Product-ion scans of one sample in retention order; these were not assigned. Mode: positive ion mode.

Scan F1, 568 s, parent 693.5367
m/z: 101.097; Int: 4 / m/z: 115.112; Int: 5 / m/z: 173.151; Int: 12 / m/z: 175.132; Int: 7 / m/z: 231.196; Int: 6 / m/z: 251.186; Int: 5 / m/z: 685.024; Int: 10 / m/z: 685.521; Int: 7 / m/z: 686.020; Int: 10 / m/z: 686.526; Int: 5 / m/z: 688.998; Int: 5 / m/z: 690.492; Int: 5 / m/z: 691.634; Int: 4 / m/z: 693.530; Int: 100

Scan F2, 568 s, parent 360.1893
m/z: 105.033; Int: 22 / m/z: 106.035; Int: 5 / m/z: 107.964; Int: 5 / m/z: 158.961; Int: 7 / m/z: 163.074; Int: 100 / m/z: 164.076; Int: 17 / m/z: 165.088; Int: 6 / m/z: 192.943; Int: 7 / m/z: 214.081; Int: 7 / m/z: 226.949; Int: 5 / m/z: 316.200; Int: 6

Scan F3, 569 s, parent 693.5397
m/z: 115.110; Int: 7 / m/z: 117.089; Int: 7 / m/z: 157.121; Int: 4 / m/z: 173.153; Int: 9 / m/z: 174.157; Int: 5 / m/z: 289.235; Int: 4 / m/z: 327.763; Int: 4 / m/z: 685.022; Int: 10 / m/z: 685.520; Int: 9 / m/z: 686.017; Int: 5 / m/z: 687.476; Int: 6 / m/z: 687.992; Int: 3 / m/z: 691.507; Int: 9 / m/z: 693.529; Int: 100

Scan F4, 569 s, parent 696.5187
m/z: 115.114; Int: 7 / m/z: 117.092; Int: 10 / m/z: 173.152; Int: 22 / m/z: 175.133; Int: 12 / m/z: 272.189; Int: 7 / m/z: 685.016; Int: 7 / m/z: 685.517; Int: 12 / m/z: 686.020; Int: 6 / m/z: 687.492; Int: 8 / m/z: 693.081; Int: 7 / m/z: 693.529; Int: 100 / m/z: 694.032; Int: 91 / m/z: 694.534; Int: 35 / m/z: 696.510; Int: 78

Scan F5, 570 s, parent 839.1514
m/z: 115.075; Int: 51 / m/z: 117.088; Int: 94 / m/z: 157.120; Int: 51 / m/z: 174.157; Int: 55 / m/z: 175.135; Int: 81 / m/z: 227.202; Int: 51 / m/z: 233.171; Int: 100 / m/z: 327.754; Int: 45 / m/z: 372.227; Int: 49 / m/z: 467.304; Int: 45 / m/z: 477.380; Int: 43 / m/z: 545.849; Int: 45 / m/z: 563.406; Int: 57 / m/z: 836.968; Int: 68

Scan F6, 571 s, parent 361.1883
m/z: 105.033; Int: 21 / m/z: 106.040; Int: 11 / m/z: 107.966; Int: 6 / m/z: 158.964; Int: 5 / m/z: 163.074; Int: 100 / m/z: 164.076; Int: 13 / m/z: 187.076; Int: 6 / m/z: 229.140; Int: 8 / m/z: 301.073; Int: 7 / m/z: 338.030; Int: 7

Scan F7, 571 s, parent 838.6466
m/z: 115.078; Int: 15 / m/z: 115.110; Int: 12 / m/z: 173.151; Int: 24 / m/z: 175.131; Int: 24 / m/z: 227.193; Int: 11 / m/z: 231.193; Int: 19 / m/z: 233.176; Int: 19 / m/z: 291.212; Int: 13 / m/z: 437.280; Int: 11 / m/z: 511.392; Int: 15 / m/z: 679.465; Int: 12 / m/z: 836.021; Int: 11 / m/z: 836.628; Int: 11 / m/z: 838.636; Int: 100

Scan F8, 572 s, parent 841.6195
m/z: 115.110; Int: 24 / m/z: 117.091; Int: 12 / m/z: 173.152; Int: 30 / m/z: 177.114; Int: 10 / m/z: 185.137; Int: 11 / m/z: 214.168; Int: 10 / m/z: 269.725; Int: 11 / m/z: 272.219; Int: 10 / m/z: 349.251; Int: 12 / m/z: 838.331; Int: 11 / m/z: 838.633; Int: 79 / m/z: 839.133; Int: 100 / m/z: 839.637; Int: 52 / m/z: 841.613; Int: 91

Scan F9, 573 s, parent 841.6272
m/z: 115.112; Int: 11 / m/z: 117.089; Int: 27 / m/z: 173.152; Int: 19 / m/z: 231.194; Int: 13 / m/z: 234.188; Int: 11 / m/z: 369.260; Int: 9 / m/z: 737.508; Int: 7 / m/z: 831.133; Int: 9 / m/z: 838.117; Int: 8 / m/z: 838.636; Int: 68 / m/z: 838.922; Int: 10 / m/z: 839.139; Int: 100 / m/z: 839.284; Int: 7 / m/z: 839.641; Int: 67

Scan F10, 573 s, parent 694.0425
m/z: 115.111; Int: 6 / m/z: 117.093; Int: 6 / m/z: 141.118; Int: 4 / m/z: 173.155; Int: 20 / m/z: 231.193; Int: 7 / m/z: 272.199; Int: 4 / m/z: 387.296; Int: 5 / m/z: 685.017; Int: 8 / m/z: 685.515; Int: 7 / m/z: 686.024; Int: 5 / m/z: 688.984; Int: 4 / m/z: 691.508; Int: 9 / m/z: 692.505; Int: 5 / m/z: 694.033; Int: 100

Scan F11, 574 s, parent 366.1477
m/z: 105.033; Int: 45 / m/z: 193.085; Int: 60 / m/z: 243.101; Int: 100 / m/z: 244.102; Int: 50 / m/z: 261.245; Int: 45 / m/z: 299.196; Int: 50 / m/z: 333.208; Int: 57

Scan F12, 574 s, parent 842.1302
m/z: 115.111; Int: 11 / m/z: 117.089; Int: 10 / m/z: 173.151; Int: 18 / m/z: 175.130; Int: 5 / m/z: 231.193; Int: 6 / m/z: 233.175; Int: 5 / m/z: 289.232; Int: 5 / m/z: 838.635; Int: 69 / m/z: 839.137; Int: 100 / m/z: 839.639; Int: 50 / m/z: 839.924; Int: 5 / m/z: 840.140; Int: 27 / m/z: 840.256; Int: 4 / m/z: 840.594; Int: 8

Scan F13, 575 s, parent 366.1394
m/z: 151.095; Int: 8 / m/z: 243.101; Int: 7 / m/z: 244.099; Int: 10 / m/z: 247.910; Int: 10 / m/z: 270.163; Int: 7 / m/z: 323.120; Int: 7 / m/z: 364.007; Int: 9 / m/z: 366.137; Int: 100

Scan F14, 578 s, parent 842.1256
m/z: 115.112; Int: 8 / m/z: 116.114; Int: 4 / m/z: 117.090; Int: 8 / m/z: 173.153; Int: 17 / m/z: 175.131; Int: 3 / m/z: 231.196; Int: 9 / m/z: 233.174; Int: 5 / m/z: 289.240; Int: 3 / m/z: 830.635; Int: 3 / m/z: 838.637; Int: 98 / m/z: 839.139; Int: 100 / m/z: 839.638; Int: 73 / m/z: 840.140; Int: 27 / m/z: 842.117; Int: 68

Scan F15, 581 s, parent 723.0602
m/z: 115.112; Int: 15 / m/z: 117.091; Int: 21 / m/z: 173.153; Int: 18 / m/z: 175.132; Int: 11 / m/z: 231.191; Int: 16 / m/z: 298.732; Int: 18 / m/z: 351.220; Int: 11 / m/z: 719.607; Int: 13 / m/z: 719.886; Int: 18 / m/z: 720.219; Int: 23 / m/z: 720.769; Int: 18 / m/z: 721.322; Int: 31 / m/z: 721.537; Int: 28 / m/z: 723.056; Int: 100

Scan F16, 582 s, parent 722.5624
m/z: 115.111; Int: 15 / m/z: 173.153; Int: 9 / m/z: 233.172; Int: 6 / m/z: 283.267; Int: 4 / m/z: 714.038; Int: 8 / m/z: 714.533; Int: 7 / m/z: 719.882; Int: 6 / m/z: 720.219; Int: 10 / m/z: 720.546; Int: 4 / m/z: 720.630; Int: 6 / m/z: 720.775; Int: 4 / m/z: 720.875; Int: 5 / m/z: 721.023; Int: 6 / m/z: 722.552; Int: 100

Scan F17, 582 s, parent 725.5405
m/z: 115.110; Int: 10 / m/z: 173.154; Int: 21 / m/z: 231.196; Int: 8 / m/z: 233.174; Int: 7 / m/z: 714.044; Int: 7 / m/z: 722.043; Int: 9 / m/z: 722.201; Int: 7 / m/z: 722.307; Int: 12 / m/z: 722.467; Int: 9 / m/z: 722.550; Int: 100 / m/z: 723.054; Int: 73 / m/z: 723.330; Int: 8 / m/z: 723.555; Int: 44 / m/z: 725.534; Int: 51

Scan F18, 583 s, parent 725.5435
m/z: 115.112; Int: 6 / m/z: 117.090; Int: 7 / m/z: 173.152; Int: 12 / m/z: 231.195; Int: 9 / m/z: 233.177; Int: 9 / m/z: 714.035; Int: 4 / m/z: 714.539; Int: 5 / m/z: 715.572; Int: 5 / m/z: 721.854; Int: 7 / m/z: 722.065; Int: 5 / m/z: 722.550; Int: 76 / m/z: 723.052; Int: 100 / m/z: 723.180; Int: 5 / m/z: 723.554; Int: 36

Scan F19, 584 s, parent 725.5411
m/z: 115.111; Int: 4 / m/z: 117.088; Int: 5 / m/z: 173.152; Int: 18 / m/z: 174.156; Int: 5 / m/z: 231.193; Int: 11 / m/z: 714.035; Int: 4 / m/z: 714.542; Int: 8 / m/z: 721.521; Int: 4 / m/z: 721.866; Int: 7 / m/z: 721.963; Int: 5 / m/z: 722.551; Int: 82 / m/z: 723.052; Int: 100 / m/z: 723.181; Int: 6 / m/z: 723.553; Int: 38

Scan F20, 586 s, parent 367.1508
m/z: 129.990; Int: 3 / m/z: 187.945; Int: 3 / m/z: 243.100; Int: 5 / m/z: 365.136; Int: 100

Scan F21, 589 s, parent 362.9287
m/z: 105.033; Int: 22 / m/z: 145.049; Int: 26 / m/z: 152.103; Int: 32 / m/z: 158.962; Int: 34 / m/z: 159.968; Int: 30 / m/z: 163.073; Int: 100 / m/z: 164.078; Int: 40 / m/z: 226.951; Int: 48 / m/z: 227.150; Int: 32 / m/z: 239.087; Int: 30 / m/z: 243.089; Int: 32 / m/z: 267.016; Int: 26 / m/z: 361.141; Int: 29

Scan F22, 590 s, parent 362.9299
m/z: 105.033; Int: 27 / m/z: 107.965; Int: 31 / m/z: 129.985; Int: 23 / m/z: 158.962; Int: 66 / m/z: 163.075; Int: 100 / m/z: 164.076; Int: 41 / m/z: 165.082; Int: 16 / m/z: 202.912; Int: 30 / m/z: 209.124; Int: 23 / m/z: 226.952; Int: 17 / m/z: 243.097; Int: 25

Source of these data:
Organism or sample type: Homo sapiens
Instrument: maXis
Run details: material: skin swab
Title: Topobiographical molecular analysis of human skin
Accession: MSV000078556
